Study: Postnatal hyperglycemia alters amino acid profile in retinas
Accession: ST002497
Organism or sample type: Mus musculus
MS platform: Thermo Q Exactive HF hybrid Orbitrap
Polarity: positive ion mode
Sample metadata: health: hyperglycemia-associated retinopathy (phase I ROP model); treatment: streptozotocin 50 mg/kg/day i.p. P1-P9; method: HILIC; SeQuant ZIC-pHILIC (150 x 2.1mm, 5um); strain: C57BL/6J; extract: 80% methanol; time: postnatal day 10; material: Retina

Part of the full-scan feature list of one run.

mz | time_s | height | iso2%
168.123 | 10 | 5.4e4 | -
114.044 | 10 | 5.3e4 | -
74.085 | 10 | 5.1e4 | -
83.047 | 11 | 6.2e4 | -
238.165 | 11 | 4.0e4 | -
83.075 | 11 | 3.9e4 | -
129.066 | 11 | 3.8e4 | -
202.143 | 13 | 1.0e5 | -
233.915 | 13 | 8.2e4 | -
235.913 | 13 | 7.3e4 | -
228.232 | 13 | 7.2e4 | -
167.107 | 13 | 5.9e4 | -
185.117 | 13 | 4.7e4 | -
180.044 | 13 | 4.4e4 | -
216.159 | 13 | 3.8e4 | -
536.166 | 16 | 6.4e4 | 26
104.107 | 16 | 4.8e4 | -
102.092 | 17 | 8.2e4 | -
170.096 | 17 | 3.4e4 | -
84.045 | 20 | 3.8e4 | -
303.216 | 26 | 4.2e4 | -
180.159 | 30 | 5.0e4 | -
127.073 | 37 | 1.4e5 | -
296.918 | 81 | 3.6e4 | -
137.082 | 90 | 3.4e4 | -
145.986 | 91 | 6.6e4 | -
106.972 | 105 | 4.6e4 | -
144.928 | 109 | 8.8e4 | -
296.051 | 116 | 4.1e4 | -
168.946 | 120 | 1.7e5 | -
234.918 | 120 | 9.1e4 | -
256.059 | 120 | 7.6e4 | -
212.033 | 120 | 3.5e4 | -
139.018 | 128 | 1.1e5 | -
122.072 | 128 | 5.5e4 | -
137.082 | 128 | 4.7e4 | -
193.095 | 135 | 1.5e5 | -
261.121 | 135 | 5.6e4 | -
250.051 | 136 | 1.2e5 | -
209.069 | 136 | 3.4e4 | -
212.150 | 138 | 3.9e4 | -
240.142 | 139 | 5.0e4 | -
212.039 | 139 | 4.4e4 | -
858.527 | 139 | 3.5e4 | -
577.519 | 142 | 7.1e4 | -
908.545 | 142 | 6.5e4 | -
172.116 | 142 | 6.0e4 | -
241.154 | 142 | 4.5e4 | -
313.176 | 142 | 4.5e4 | -
840.576 | 142 | 4.2e4 | -
646.614 | 142 | 4.0e4 | -
202.180 | 142 | 3.4e4 | -
538.520 | 143 | 3.6e5 | -
627.535 | 143 | 3.4e5 | 9
662.572 | 143 | 2.8e5 | 13
98.072 | 143 | 2.6e5 | -
880.513 | 143 | 2.0e5 | -
812.544 | 143 | 1.6e5 | 20
658.541 | 143 | 1.6e5 | -
775.547 | 143 | 1.4e5 | -
84.056 | 143 | 1.3e5 | -
112.087 | 143 | 1.2e5 | -
140.082 | 143 | 1.2e5 | -
876.560 | 143 | 1.1e5 | -
101.072 | 143 | 9.4e4 | -
902.576 | 143 | 9.3e4 | -
884.545 | 143 | 9.2e4 | 30
125.082 | 143 | 8.7e4 | -
194.085 | 143 | 8.6e4 | -
648.630 | 143 | 8.5e4 | -
634.541 | 143 | 8.1e4 | -
887.564 | 143 | 8.0e4 | -
686.572 | 143 | 7.3e4 | -
599.504 | 143 | 7.2e4 | -
909.547 | 143 | 6.7e4 | -
85.077 | 143 | 6.6e4 | -
766.560 | 143 | 6.4e4 | -
910.560 | 143 | 6.3e4 | -
790.560 | 143 | 6.3e4 | -
857.588 | 143 | 5.8e4 | -
520.509 | 143 | 5.5e4 | -
594.582 | 143 | 5.3e4 | -
625.520 | 143 | 5.1e4 | -
660.558 | 143 | 4.9e4 | -
912.576 | 143 | 4.4e4 | -
212.151 | 143 | 4.1e4 | -
548.541 | 143 | 3.8e4 | -
362.986 | 143 | 3.7e4 | -
566.551 | 144 | 3.6e5 | -
680.481 | 144 | 1.3e5 | -
564.536 | 144 | 1.2e5 | -
612.557 | 144 | 5.6e4 | -
405.273 | 144 | 4.8e4 | -
434.033 | 144 | 4.2e4 | -
742.539 | 144 | 3.9e4 | -
684.557 | 144 | 3.6e4 | -
779.577 | 144 | 3.5e4 | -
363.238 | 144 | 3.4e4 | -
776.560 | 146 | 2.5e5 | 21
638.337 | 146 | 1.0e5 | -
